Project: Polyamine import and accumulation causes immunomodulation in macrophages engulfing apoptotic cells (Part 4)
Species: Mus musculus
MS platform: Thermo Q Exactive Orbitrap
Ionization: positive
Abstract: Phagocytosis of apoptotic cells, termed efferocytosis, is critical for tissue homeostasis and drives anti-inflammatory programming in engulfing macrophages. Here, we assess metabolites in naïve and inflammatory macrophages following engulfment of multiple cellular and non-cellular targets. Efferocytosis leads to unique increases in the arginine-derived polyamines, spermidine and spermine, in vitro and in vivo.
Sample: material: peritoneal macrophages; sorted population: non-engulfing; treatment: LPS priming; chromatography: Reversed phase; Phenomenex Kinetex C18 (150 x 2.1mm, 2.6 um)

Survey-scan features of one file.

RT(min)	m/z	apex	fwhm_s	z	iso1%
3.70	178.116	2.2e4	31	-	-
3.70	85.077	1.3e6	4	-	-
3.70	98.072	1.2e6	7	-	-
3.70	138.066	1.0e6	5	1	8
3.70	101.067	9.0e5	8	-	-
3.70	96.056	6.1e5	21	-	-
3.70	136.087	4.7e5	34	-	-
3.70	84.056	4.3e5	33	-	-
3.70	74.048	4.1e5	21	-	-
3.70	152.082	3.7e5	34	1	7
3.70	154.097	3.2e5	34	-	-
3.70	94.053	3.2e5	34	-	-
3.70	120.056	3.0e5	31	-	-
3.70	82.053	2.7e5	5	-	-
3.70	126.103	2.7e5	31	-	-
3.70	128.058	2.4e5	34	-	-
3.70	153.089	2.2e5	31	1	8
3.70	112.063	2.1e5	21	-	-
3.70	100.051	1.9e5	3	-	-
3.70	108.056	1.8e5	33	-	-
3.70	98.048	1.5e5	21	-	-
3.70	100.067	1.5e5	4	-	-
3.70	128.118	1.4e5	12	-	-
3.70	123.067	1.3e5	31	-	-
3.70	177.077	1.2e5	25	-	-
3.70	151.098	1.2e5	30	-	-
3.70	175.097	1.1e5	24	-	-
3.70	135.066	1.0e5	31	-	-
3.70	149.095	9.3e4	21	-	-
3.70	140.077	8.9e4	4	-	-
3.70	70.066	8.8e4	6	-	-
3.70	100.076	8.7e4	3	-	-
3.70	153.113	8.7e4	11	-	-
3.70	166.061	7.0e4	25	-	-
3.70	128.082	6.3e4	21	-	-
3.70	113.068	5.9e4	2	-	-
3.70	193.071	5.9e4	9	-	-
3.70	157.060	5.0e4	19	-	-
3.70	140.058	4.9e4	14	-	-
3.70	167.129	4.8e4	3	-	-
3.70	100.068	4.7e4	5	-	-
3.70	122.067	4.6e4	15	-	-
3.70	151.061	4.6e4	7	-	-
3.70	130.061	4.1e4	16	-	-
3.70	186.087	3.6e4	3	-	-
3.70	162.066	3.6e4	5	-	-
3.70	160.087	3.2e4	4	-	-
3.70	125.035	3.1e4	21	-	-
3.70	70.029	3.1e4	10	-	-
3.70	157.080	3.0e4	6	-	-
3.70	114.079	2.9e4	4	-	-
3.70	143.045	2.8e4	16	-	-
3.70	133.051	2.7e4	7	-	-
3.70	179.129	2.6e4	9	-	-
3.70	106.050	2.6e4	5	-	-
3.70	169.072	2.3e4	6	-	-
3.70	164.069	2.0e4	5	-	-
3.71	125.083	1.9e5	1	-	-
3.71	140.087	8.0e4	38	-	-
3.72	114.068	5.2e4	3	-	-
3.73	74.097	5.6e5	7	-	-
3.73	146.980	4.1e5	7	-	-
3.73	196.865	5.6e4	5	-	-
3.73	140.903	4.3e4	14	-	-
3.73	130.097	2.4e4	6	-	-
3.74	681.492	2.3e4	3	-	-
3.76	84.065	8.0e5	2	-	-
3.76	206.893	6.0e4	2	-	-
3.76	208.891	4.0e4	1	-	-
3.76	276.878	2.6e4	3	-	-
3.77	230.247	1.2e6	2	-	-
3.77	80.949	8.7e5	6	-	-
3.77	82.946	3.0e5	8	-	-
3.78	88.068	1.3e6	1	-	-
3.78	217.104	1.3e6	2	-	-
3.78	118.086	1.2e6	1	-	-
3.78	83.058	1.2e6	4	-	-
3.78	163.097	1.1e6	2	-	-
3.78	87.092	1.0e6	2	-	-
3.78	73.077	9.5e5	1	-	-
3.78	99.092	8.6e5	2	-	-
3.78	222.954	8.0e5	1	-	-
3.78	125.071	7.8e5	2	-	-
3.78	65.020	7.8e5	1	-	-
3.78	151.098	7.6e5	1	-	-
3.78	136.112	7.4e5	2	-	-
3.78	85.077	7.2e5	2	-	-
3.78	116.082	6.9e5	2	-	-
3.78	139.086	6.8e5	2	-	-
3.78	95.061	6.5e5	2	-	-
3.78	98.072	6.2e5	2	-	-
3.78	87.056	5.8e5	2	-	-
3.78	332.330	5.4e5	2	-	-
3.78	317.902	4.9e5	1	-	-
3.78	354.931	4.7e5	1	-	-
3.78	345.897	4.7e5	1	-	-
3.78	128.082	4.6e5	1	-	-
3.78	154.097	4.5e5	1	-	-
3.78	152.082	3.2e5	1	-	-
3.78	149.082	3.1e5	1	-	-
